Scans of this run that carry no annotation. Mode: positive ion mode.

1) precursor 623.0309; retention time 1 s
227.953=18 | 246.921=15 | 289.963=18 | 291.938=25 | 329.956=12 | 331.956=21 | 349.967=26 | 393.975=31 | 394.974=13 | 415.972=14 | 455.985=39 | 463.862=20 | 477.991=39 | 478.054=17 | 537.994=17 | 540.006=81 | 541.007=43 | 541.087=17 | 558.005=36 | 559.009=13 | 623.029=100

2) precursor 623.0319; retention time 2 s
125.995=16 | 127.998=22 | 196.974=20 | 289.944=15 | 291.946=12 | 310.999=23 | 331.948=33 | 351.971=15 | 354.954=15 | 373.963=24 | 391.982=12 | 413.980=26 | 415.981=14 | 455.986=47 | 477.988=37 | 478.066=22 | 540.005=100 | 541.013=35 | 558.011=48 | 623.032=78

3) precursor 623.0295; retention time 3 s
191.959=11 | 204.975=13 | 287.944=12 | 289.940=9 | 290.930=13 | 291.944=11 | 311.328=14 | 331.950=20 | 373.958=8 | 392.878=14 | 393.972=13 | 395.963=10 | 413.978=14 | 415.969=11 | 475.992=18 | 477.988=44 | 478.981=15 | 540.002=94 | 541.022=19 | 542.027=9 | 558.016=14 | 623.027=100

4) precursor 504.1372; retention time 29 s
54.019=6 | 88.040=6 | 98.986=6 | 119.051=7 | 123.046=21 | 136.076=71 | 137.082=6 | 138.087=6 | 142.954=5 | 147.045=5 | 165.056=83 | 166.057=7 | 174.016=6 | 182.082=100 | 183.087=11 | 187.107=16 | 225.092=6 | 226.049=10 | 226.114=6 | 345.053=7

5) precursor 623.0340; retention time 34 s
147.080=21 | 196.883=14 | 200.039=15 | 226.024=14 | 269.939=18 | 289.951=17 | 291.935=18 | 296.967=21 | 307.959=17 | 311.945=19 | 336.952=21 | 352.000=20 | 373.967=15 | 393.966=51 | 406.854=21 | 413.972=49 | 416.952=24 | 434.232=22 | 455.995=28 | 457.979=32 | 475.998=77 | 477.989=41 | 480.103=22 | 519.111=20 | 540.005=77 | 541.008=16 | 558.012=21 | 623.027=100

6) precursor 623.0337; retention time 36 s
103.999=17 | 114.898=12 | 209.950=13 | 248.981=10 | 291.947=18 | 331.957=10 | 353.953=26 | 354.935=13 | 371.968=10 | 374.032=14 | 393.968=20 | 395.966=14 | 413.983=17 | 416.961=11 | 457.992=9 | 475.995=21 | 477.990=30 | 491.971=14 | 540.006=72 | 542.010=14 | 558.015=29 | 623.037=100

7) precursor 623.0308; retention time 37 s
127.049=16 | 136.065=16 | 163.996=17 | 210.046=14 | 247.932=23 | 291.946=10 | 292.923=10 | 300.110=15 | 351.956=13 | 373.972=13 | 393.975=47 | 395.962=12 | 413.972=10 | 416.955=12 | 436.019=16 | 455.989=24 | 457.978=20 | 475.989=19 | 477.002=10 | 477.991=15 | 478.977=20 | 494.014=18 | 498.985=12 | 540.004=93 | 558.017=27 | 559.020=26 | 623.033=100

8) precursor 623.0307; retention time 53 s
97.030=21 | 115.039=19 | 133.051=38 | 162.954=20 | 189.039=18 | 204.977=18 | 206.973=18 | 212.107=17 | 216.089=19 | 216.931=19 | 265.095=16 | 300.158=18 | 342.131=18 | 343.404=17 | 354.024=17 | 383.919=21 | 413.978=25 | 415.974=25 | 419.120=81 | 475.990=24 | 477.996=26 | 478.980=21 | 479.990=18 | 540.006=84 | 540.995=28 | 548.083=17 | 558.010=38 | 623.034=100

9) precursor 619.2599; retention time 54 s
112.892=18 | 125.105=19 | 143.034=18 | 173.094=18 | 189.051=39 | 209.094=29 | 247.086=23 | 265.086=16 | 289.953=13 | 291.937=15 | 292.919=14 | 318.128=17 | 331.949=15 | 393.975=13 | 396.975=20 | 413.962=13 | 415.976=27 | 455.986=25 | 477.989=24 | 478.988=17 | 540.005=100 | 541.032=19 | 558.016=51

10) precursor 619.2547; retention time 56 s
105.986=25 | 249.050=29 | 258.921=29 | 300.118=25 | 318.141=27 | 319.167=34 | 333.953=24 | 373.961=22 | 413.981=52 | 416.974=25 | 455.985=21 | 477.983=59 | 495.998=37 | 540.001=100 | 558.015=33

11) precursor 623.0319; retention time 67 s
125.994=15 | 168.971=16 | 186.122=14 | 187.105=15 | 200.100=14 | 269.934=25 | 291.929=13 | 305.058=14 | 329.953=24 | 332.946=14 | 336.952=13 | 340.002=14 | 353.951=20 | 371.975=15 | 390.825=14 | 393.972=31 | 395.966=19 | 396.948=14 | 415.970=15 | 475.993=28 | 477.987=63 | 478.989=14 | 540.002=67 | 557.650=14 | 558.019=30 | 608.744=13 | 617.125=16 | 623.030=100

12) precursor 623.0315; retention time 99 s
99.996=18 | 122.995=18 | 125.996=19 | 180.012=17 | 224.995=19 | 269.945=18 | 274.964=17 | 291.980=20 | 353.942=29 | 372.945=17 | 373.964=19 | 377.068=17 | 393.974=24 | 415.977=33 | 417.338=17 | 436.966=17 | 455.986=36 | 457.131=18 | 457.976=38 | 476.005=22 | 477.991=56 | 478.089=18 | 478.990=23 | 479.991=25 | 540.010=100 | 540.998=31 | 558.016=34 | 623.032=76

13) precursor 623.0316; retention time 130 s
125.992=27 | 168.005=17 | 207.959=20 | 229.071=17 | 248.963=14 | 249.062=21 | 260.944=15 | 268.935=17 | 270.937=17 | 289.946=14 | 292.925=15 | 336.948=14 | 351.959=32 | 374.009=14 | 393.973=25 | 395.974=20 | 413.978=19 | 416.971=14 | 455.978=46 | 475.996=16 | 476.995=14 | 477.990=22 | 540.008=100 | 541.009=28 | 542.013=14 | 556.144=14 | 558.015=26 | 623.037=79

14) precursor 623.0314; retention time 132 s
150.050=17 | 168.006=19 | 168.024=18 | 212.927=18 | 290.925=23 | 309.957=18 | 323.926=20 | 332.928=17 | 351.963=26 | 353.946=18 | 393.972=49 | 413.980=19 | 426.393=18 | 434.870=17 | 455.992=27 | 457.990=24 | 475.212=16 | 475.988=36 | 477.987=47 | 494.000=29 | 539.937=18 | 540.007=76 | 541.012=46 | 558.018=75 | 559.017=17 | 601.956=23 | 607.622=20 | 623.032=100

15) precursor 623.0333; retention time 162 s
112.055=21 | 164.047=23 | 195.093=23 | 235.842=24 | 271.019=19 | 287.959=29 | 305.055=23 | 315.126=19 | 332.947=19 | 351.963=27 | 355.867=20 | 365.220=19 | 380.236=23 | 393.975=26 | 415.926=26 | 429.173=20 | 437.120=22 | 455.994=46 | 456.205=19 | 475.991=39 | 477.986=26 | 496.244=20 | 540.003=62 | 558.013=29 | 559.026=19 | 602.029=20 | 620.313=20 | 623.029=100

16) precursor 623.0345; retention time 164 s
109.070=24 | 110.075=25 | 120.085=30 | 134.991=29 | 206.980=29 | 219.136=27 | 227.072=25 | 240.992=27 | 246.192=27 | 253.116=30 | 266.159=25 | 268.988=27 | 274.094=24 | 281.109=23 | 299.119=23 | 301.838=24 | 331.005=24 | 336.941=25 | 351.966=26 | 391.340=32 | 422.091=25 | 429.202=27 | 435.186=27 | 475.989=34 | 477.996=46 | 495.230=27 | 540.012=100 | 558.019=73

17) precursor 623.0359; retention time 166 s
110.069=14 | 112.053=13 | 134.037=16 | 157.083=15 | 186.130=13 | 215.138=13 | 226.114=11 | 232.078=11 | 258.116=11 | 261.018=12 | 284.154=12 | 286.138=18 | 301.116=11 | 341.970=13 | 348.066=12 | 376.682=13 | 380.198=12 | 456.203=41 | 465.255=12 | 486.168=13 | 488.762=12 | 521.619=12 | 540.000=12 | 548.125=11 | 551.985=11 | 620.244=11 | 621.290=15 | 623.032=100

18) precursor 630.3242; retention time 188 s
134.048=18 | 137.080=14 | 142.051=14 | 147.077=33 | 169.140=18 | 171.115=17 | 197.131=46 | 223.123=14 | 240.130=18 | 244.129=100 | 245.125=21 | 258.122=16 | 259.072=14 | 270.113=14 | 279.125=14 | 298.112=14 | 300.151=22 | 329.178=15 | 340.192=14 | 381.163=19 | 383.224=31 | 391.192=15 | 429.234=15 | 464.281=20 | 502.250=14 | 513.301=17 | 530.279=37 | 630.319=32

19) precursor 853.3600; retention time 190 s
128.037=17 | 155.082=17 | 166.087=13 | 174.095=13 | 189.139=16 | 207.111=15 | 242.112=22 | 292.133=15 | 300.120=14 | 310.144=13 | 384.165=13 | 407.196=100 | 407.255=20 | 408.193=52 | 410.213=15 | 447.175=29 | 497.258=13 | 520.067=14 | 525.312=13 | 526.237=13 | 606.270=16 | 688.302=16 | 702.358=16 | 722.391=13 | 741.185=15 | 776.319=15 | 808.018=13 | 835.346=14

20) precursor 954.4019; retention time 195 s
116.080=11 | 131.080=10 | 144.067=12 | 168.065=10 | 214.167=10 | 215.064=11 | 256.127=20 | 256.162=13 | 274.097=22 | 325.148=12 | 362.194=10 | 390.808=14 | 393.142=10 | 398.164=10 | 407.158=11 | 429.161=15 | 508.241=100 | 509.239=33 | 534.325=10 | 574.243=10 | 601.244=17 | 636.247=10 | 637.276=21 | 670.311=12 | 702.284=32 | 789.326=16 | 936.415=22 | 954.410=39

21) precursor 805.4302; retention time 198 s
171.115=18 | 185.167=16 | 189.088=17 | 213.159=19 | 215.137=13 | 219.136=17 | 274.094=13 | 298.148=13 | 316.155=16 | 375.152=17 | 429.233=14 | 472.240=18 | 539.244=13 | 553.256=14 | 557.266=19 | 559.301=13 | 563.241=14 | 575.273=13 | 576.258=15 | 593.277=22 | 594.280=16 | 605.282=13 | 674.334=17 | 675.322=14 | 692.348=26 | 693.347=17 | 787.426=19 | 805.430=100

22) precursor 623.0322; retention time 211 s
48.011=27 | 108.994=25 | 111.083=23 | 120.083=38 | 136.073=22 | 172.862=24 | 197.102=21 | 212.116=23 | 227.033=21 | 230.151=29 | 234.111=22 | 240.144=22 | 245.121=24 | 286.359=25 | 289.935=21 | 331.130=23 | 392.847=22 | 413.987=31 | 414.783=24 | 450.892=21 | 477.986=34 | 540.004=68 | 541.379=22 | 542.027=24 | 558.013=56 | 560.574=25 | 580.784=22 | 623.032=100

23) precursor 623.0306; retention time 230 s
116.073=26 | 120.082=17 | 132.107=15 | 137.872=16 | 157.054=17 | 181.093=17 | 194.970=20 | 204.081=19 | 209.973=17 | 217.128=16 | 218.045=17 | 226.165=16 | 251.119=18 | 261.166=16 | 281.105=15 | 284.140=19 | 328.186=21 | 349.134=21 | 378.196=15 | 399.212=25 | 405.252=17 | 406.694=16 | 455.987=18 | 475.996=16 | 477.996=32 | 540.010=86 | 579.079=19 | 623.031=100

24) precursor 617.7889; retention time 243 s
84.087=67 | 98.030=81 | 115.088=69 | 136.074=67 | 147.075=98 | 159.095=87 | 170.063=63 | 171.116=59 | 183.159=64 | 210.051=71 | 211.141=61 | 213.087=58 | 245.084=100 | 295.161=62 | 302.109=91 | 303.110=57 | 319.139=73 | 329.216=85 | 357.222=61 | 358.199=58 | 375.164=57 | 426.484=58 | 430.199=66 | 448.180=58 | 461.271=67 | 464.671=65 | 477.016=60 | 505.263=93

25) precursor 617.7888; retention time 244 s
98.048=35 | 100.048=37 | 120.089=44 | 130.055=41 | 136.088=45 | 147.084=61 | 159.093=62 | 160.099=34 | 211.179=34 | 214.153=33 | 227.180=36 | 244.094=69 | 244.131=74 | 245.075=71 | 255.132=42 | 262.101=100 | 270.136=38 | 272.116=36 | 330.004=37 | 357.208=36 | 368.181=46 | 375.140=33 | 377.153=37 | 394.208=43 | 432.225=34 | 460.221=36 | 480.979=34 | 536.105=35

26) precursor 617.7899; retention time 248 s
130.051=18 | 130.069=17 | 147.077=66 | 155.084=16 | 159.093=18 | 187.087=13 | 189.122=9 | 198.136=10 | 217.080=16 | 227.069=17 | 244.094=37 | 245.079=30 | 262.103=100 | 263.106=11 | 285.083=11 | 286.096=13 | 298.174=12 | 302.111=16 | 357.195=9 | 377.141=10 | 406.265=9 | 416.205=10 | 430.166=18 | 448.184=14 | 449.181=11 | 478.210=9 | 530.243=12 | 545.271=11

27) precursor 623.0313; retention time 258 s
116.074=23 | 130.048=17 | 146.064=16 | 152.088=18 | 159.092=18 | 179.846=17 | 199.131=17 | 227.962=17 | 254.133=18 | 270.007=20 | 291.026=19 | 291.946=23 | 333.959=19 | 351.953=21 | 389.234=17 | 393.976=29 | 394.985=28 | 413.977=16 | 415.203=18 | 455.987=33 | 456.947=21 | 467.129=20 | 477.987=46 | 540.004=100 | 560.018=19 | 591.220=17 | 607.956=22 | 623.031=93

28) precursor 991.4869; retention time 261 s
234.077=13 | 241.078=13 | 368.227=11 | 370.974=14 | 377.137=12 | 384.683=14 | 418.239=14 | 430.215=11 | 432.242=11 | 530.225=13 | 539.428=11 | 560.265=13 | 562.302=10 | 589.308=11 | 644.018=12 | 675.300=10 | 694.323=19 | 742.976=11 | 757.317=11 | 788.071=11 | 811.009=14 | 848.159=11 | 862.483=11 | 890.293=12 | 973.176=15 | 989.378=14 | 989.860=13 | 991.485=100

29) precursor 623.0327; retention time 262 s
168.006=20 | 213.089=19 | 216.124=19 | 235.118=20 | 247.906=21 | 284.143=21 | 287.950=28 | 290.013=18 | 290.982=18 | 291.006=21 | 297.005=25 | 351.964=20 | 353.972=19 | 383.086=19 | 388.204=21 | 393.966=23 | 411.167=21 | 413.975=23 | 433.933=22 | 455.988=26 | 475.997=23 | 477.991=53 | 478.049=23 | 540.003=100 | 558.011=60 | 559.068=26 | 607.951=20 | 623.030=100

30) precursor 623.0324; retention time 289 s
89.993=22 | 138.048=23 | 199.005=28 | 250.971=22 | 268.987=27 | 291.973=26 | 331.945=26 | 333.952=27 | 336.956=26 | 351.954=22 | 365.991=24 | 393.025=23 | 393.972=30 | 395.964=28 | 403.218=26 | 410.906=23 | 415.987=36 | 416.968=30 | 455.988=31 | 458.017=27 | 475.985=29 | 477.016=27 | 477.990=27 | 480.016=22 | 540.003=100 | 558.017=46 | 584.877=22 | 623.036=79

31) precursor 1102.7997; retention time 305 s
150.077=4 | 308.781=5 | 324.108=4 | 354.982=4 | 372.036=4 | 480.927=4 | 499.997=4 | 538.915=11 | 539.922=7 | 540.911=37 | 540.981=4 | 541.915=20 | 542.908=36 | 543.911=10 | 544.921=6 | 560.235=4 | 560.896=62 | 561.899=16 | 562.345=4 | 562.894=100 | 562.986=5 | 563.283=4 | 563.898=28 | 564.894=54 | 565.895=14 | 566.896=4 | 580.923=5 | 613.890=4

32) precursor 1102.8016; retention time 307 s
147.046=5 | 205.091=4 | 404.676=5 | 411.047=5 | 418.252=5 | 462.831=4 | 468.187=4 | 479.964=4 | 484.941=7 | 499.219=4 | 500.317=4 | 540.833=6 | 540.912=22 | 541.918=12 | 542.912=15 | 543.913=9 | 544.909=5 | 560.895=31 | 561.895=15 | 562.222=4 | 562.896=100 | 563.896=16 | 564.891=28 | 564.978=6 | 565.899=11 | 676.817=4 | 912.681=4 | 1028.027=5

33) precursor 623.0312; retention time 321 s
123.998=25 | 208.977=25 | 212.915=23 | 281.168=25 | 292.926=35 | 331.197=32 | 353.220=27 | 367.137=23 | 393.965=36 | 394.010=23 | 394.357=23 | 395.958=23 | 397.771=27 | 413.976=23 | 414.985=28 | 416.225=25 | 425.979=26 | 455.982=22 | 463.660=26 | 470.909=23 | 478.000=23 | 493.996=26 | 535.047=27 | 539.050=23 | 540.008=36 | 541.012=32 | 558.023=57 | 623.033=100

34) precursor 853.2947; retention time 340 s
229.165=8 | 281.099=12 | 293.106=10 | 296.105=8 | 299.252=12 | 337.036=11 | 346.136=10 | 348.967=8 | 375.222=11 | 409.161=100 | 409.219=13 | 410.165=44 | 412.320=9 | 416.226=8 | 463.094=15 | 463.156=8 | 464.093=8 | 466.306=9 | 467.096=10 | 467.132=20 | 468.132=14 | 469.123=17 | 471.147=10 | 576.103=12 | 634.981=9 | 726.774=9 | 737.029=9 | 851.225=11

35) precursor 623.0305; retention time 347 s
120.085=26 | 167.098=23 | 168.001=39 | 184.080=22 | 236.110=28 | 247.929=25 | 252.273=25 | 264.270=37 | 265.944=23 | 282.273=61 | 288.931=24 | 292.990=23 | 299.270=29 | 303.061=24 | 316.262=26 | 351.970=25 | 393.941=24 | 393.976=37 | 413.986=34 | 415.975=43 | 446.319=23 | 457.974=26 | 475.990=23 | 477.990=36 | 540.003=46 | 558.004=26 | 587.664=23 | 623.032=100

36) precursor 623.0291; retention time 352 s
112.082=14 | 125.058=20 | 125.989=15 | 200.854=14 | 228.905=15 | 248.972=14 | 254.933=14 | 269.940=19 | 270.204=16 | 278.229=17 | 282.279=14 | 283.269=19 | 301.243=16 | 340.166=16 | 344.919=22 | 373.955=14 | 416.988=14 | 433.974=14 | 458.010=18 | 469.977=16 | 475.996=33 | 477.001=18 | 477.992=29 | 540.002=100 | 558.014=35 | 558.100=15 | 603.682=17 | 623.032=36

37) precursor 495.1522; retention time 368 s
94.984=10 | 135.086=9 | 188.110=14 | 209.093=9 | 225.040=7 | 248.232=5 | 251.053=8 | 263.829=5 | 278.087=7 | 295.096=13 | 295.715=9 | 296.111=6 | 303.121=25 | 313.208=8 | 343.202=12 | 365.087=13 | 367.255=9 | 370.385=7 | 416.218=9 | 437.049=11 | 437.196=100 | 437.250=22 | 438.197=57 | 439.212=13 | 440.881=9 | 440.927=8 | 443.958=5 | 453.153=10

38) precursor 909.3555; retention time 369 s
86.100=11 | 101.072=11 | 115.042=10 | 243.067=8 | 312.157=9 | 331.888=10 | 354.964=10 | 418.813=9 | 433.102=9 | 437.194=100 | 438.199=48 | 439.194=13 | 457.220=8 | 490.141=15 | 490.354=12 | 492.132=15 | 492.169=10 | 492.235=8 | 493.188=8 | 495.155=22 | 495.316=8 | 496.156=9 | 499.163=9 | 620.864=8 | 631.079=11 | 678.437=8 | 701.326=10 | 897.598=11

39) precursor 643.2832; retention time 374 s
87.047=10 | 120.085=17 | 140.117=13 | 159.119=10 | 176.989=15 | 197.116=14 | 203.052=14 | 203.103=20 | 204.186=12 | 245.004=11 | 246.993=10 | 279.235=14 | 283.019=100 | 284.020=15 | 286.991=34 | 317.273=10 | 318.266=10 | 361.274=29 | 383.222=16 | 383.253=11 | 385.264=13 | 437.193=12 | 437.232=13 | 438.192=11 | 438.221=10 | 625.041=10 | 639.963=10 | 643.287=10

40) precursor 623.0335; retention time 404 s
95.087=24 | 177.042=29 | 235.100=22 | 267.916=21 | 270.986=25 | 310.200=21 | 329.979=21 | 333.944=23 | 349.338=21 | 365.305=24 | 372.362=22 | 372.953=21 | 389.980=23 | 393.971=23 | 437.197=24 | 455.989=34 | 460.276=23 | 472.334=21 | 475.981=30 | 521.314=25 | 539.872=29 | 540.008=100 | 542.003=34 | 558.011=25 | 559.031=25 | 582.207=27 | 621.441=24 | 623.029=78

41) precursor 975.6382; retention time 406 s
174.967=6 | 184.073=8 | 227.192=9 | 314.278=7 | 339.287=6 | 387.973=6 | 454.304=6 | 459.235=7 | 478.345=13 | 496.340=100 | 497.342=29 | 498.348=11 | 499.352=6 | 518.325=17 | 519.330=8 | 521.324=6 | 522.359=6 | 524.276=9 | 536.386=7 | 544.330=8 | 719.146=8 | 720.992=6 | 761.442=6 | 844.903=7 | 850.430=6 | 860.535=8 | 887.479=6 | 941.978=7

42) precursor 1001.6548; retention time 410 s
86.099=14 | 104.110=11 | 115.958=13 | 184.075=65 | 240.033=12 | 339.277=11 | 447.324=12 | 459.233=15 | 476.278=10 | 486.273=21 | 521.365=17 | 522.354=100 | 522.453=12 | 523.354=84 | 524.360=10 | 524.410=10 | 542.032=13 | 544.335=84 | 545.340=18 | 587.240=14 | 588.247=12 | 605.167=20 | 605.541=10 | 650.355=12 | 657.375=13 | 700.331=11 | 959.576=14 | 963.064=13

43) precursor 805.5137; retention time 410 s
95.030=14 | 111.024=10 | 126.005=13 | 184.074=62 | 206.020=10 | 265.271=9 | 266.898=13 | 349.227=10 | 373.371=13 | 435.957=13 | 485.257=11 | 518.329=12 | 544.336=100 | 545.338=31 | 546.336=18 | 546.382=13 | 547.348=12 | 586.354=9 | 592.323=10 | 661.622=9 | 690.669=12 | 702.099=9 | 715.292=11 | 747.481=9 | 785.144=11 | 801.994=10 | 803.036=11 | 803.653=15

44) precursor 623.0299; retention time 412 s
153.131=29 | 156.980=30 | 157.010=28 | 207.947=25 | 236.985=27 | 240.101=25 | 243.941=25 | 245.933=30 | 259.068=29 | 279.966=24 | 309.962=30 | 321.123=38 | 383.958=29 | 395.966=28 | 413.974=30 | 415.970=28 | 416.027=26 | 455.983=32 | 463.224=25 | 464.320=34 | 475.997=35 | 477.984=33 | 518.034=29 | 538.023=33 | 540.008=100 | 540.057=28 | 619.374=54 | 623.028=66

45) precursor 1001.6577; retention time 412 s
104.104=10 | 184.074=42 | 185.136=13 | 195.101=15 | 201.116=11 | 204.087=11 | 277.229=13 | 369.406=18 | 461.241=12 | 484.294=12 | 504.335=11 | 505.322=14 | 518.327=45 | 520.325=10 | 522.356=100 | 522.437=13 | 523.363=28 | 524.268=21 | 544.338=22 | 545.358=14 | 546.339=10 | 593.330=13 | 602.300=11 | 635.341=10 | 751.513=10 | 850.221=10 | 947.054=13 | 954.753=12

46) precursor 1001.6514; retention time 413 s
142.953=7 | 157.047=6 | 174.131=7 | 183.864=9 | 184.072=22 | 248.101=7 | 258.103=7 | 463.202=9 | 474.163=9 | 504.348=8 | 520.321=6 | 522.356=100 | 523.360=20 | 524.268=23 | 524.361=11 | 526.287=7 | 544.340=6 | 587.250=7 | 589.023=6 | 592.346=6 | 648.708=10 | 707.080=7 | 727.550=7 | 756.567=6 | 875.403=6 | 904.071=6 | 921.246=6 | 944.505=7

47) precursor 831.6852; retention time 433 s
183.878=9 | 184.010=9 | 184.075=100 | 185.078=11 | 197.153=9 | 205.091=12 | 225.123=10 | 231.085=10 | 247.128=11 | 261.252=13 | 299.260=11 | 332.990=10 | 339.280=10 | 539.207=13 | 542.559=11 | 573.116=10 | 598.342=11 | 627.614=13 | 631.379=11 | 647.459=12 | 657.212=10 | 689.649=14 | 690.652=12 | 709.197=9 | 773.027=11 | 792.928=11 | 800.317=10 | 829.701=9

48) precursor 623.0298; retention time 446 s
99.001=25 | 171.094=32 | 206.920=26 | 208.168=31 | 223.088=27 | 255.120=27 | 325.265=32 | 344.218=25 | 349.967=25 | 351.959=31 | 353.968=32 | 367.255=27 | 393.955=30 | 411.991=28 | 413.968=33 | 455.993=32 | 477.990=48 | 510.685=30 | 540.009=62 | 540.103=26 | 541.009=25 | 548.697=36 | 558.014=33 | 559.271=25 | 584.272=25 | 621.280=25 | 621.416=28 | 623.031=100

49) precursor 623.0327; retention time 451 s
188.009=31 | 207.254=30 | 227.926=32 | 232.923=28 | 247.997=23 | 277.180=24 | 287.942=27 | 289.941=24 | 294.206=23 | 295.055=34 | 329.966=28 | 352.015=30 | 352.306=25 | 415.967=35 | 439.404=32 | 476.002=23 | 476.287=25 | 477.994=30 | 478.997=32 | 503.492=25 | 503.996=28 | 519.999=25 | 535.511=23 | 540.001=100 | 540.117=27 | 541.031=25 | 558.011=49 | 623.025=81

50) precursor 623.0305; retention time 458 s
125.002=61 | 133.081=50 | 169.103=49 | 173.023=42 | 188.188=38 | 209.947=48 | 230.928=37 | 245.231=54 | 246.918=39 | 270.283=41 | 352.955=59 | 360.867=45 | 373.970=41 | 382.227=44 | 383.239=47 | 386.209=38 | 393.975=65 | 415.968=50 | 439.425=38 | 453.067=40 | 455.982=37 | 477.990=81 | 540.010=48 | 558.022=96 | 571.013=38 | 619.441=45 | 620.507=44 | 623.032=100

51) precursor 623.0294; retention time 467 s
103.010=61 | 109.106=53 | 123.116=45 | 138.061=64 | 184.072=55 | 198.965=51 | 208.960=50 | 243.938=47 | 261.130=42 | 272.996=52 | 279.082=47 | 292.918=42 | 323.182=51 | 353.957=46 | 395.250=41 | 414.957=46 | 455.995=56 | 459.292=45 | 466.249=48 | 477.988=82 | 540.011=99 | 540.070=52 | 558.016=98 | 576.327=42 | 584.790=53 | 604.509=45 | 620.346=62 | 623.033=100

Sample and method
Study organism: Homo sapiens
Mass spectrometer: maXis
Preparation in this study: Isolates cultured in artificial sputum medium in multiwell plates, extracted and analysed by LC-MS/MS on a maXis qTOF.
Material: culture
Medium: artificial sputum medium
Title: CF Strains ASM Media
Repository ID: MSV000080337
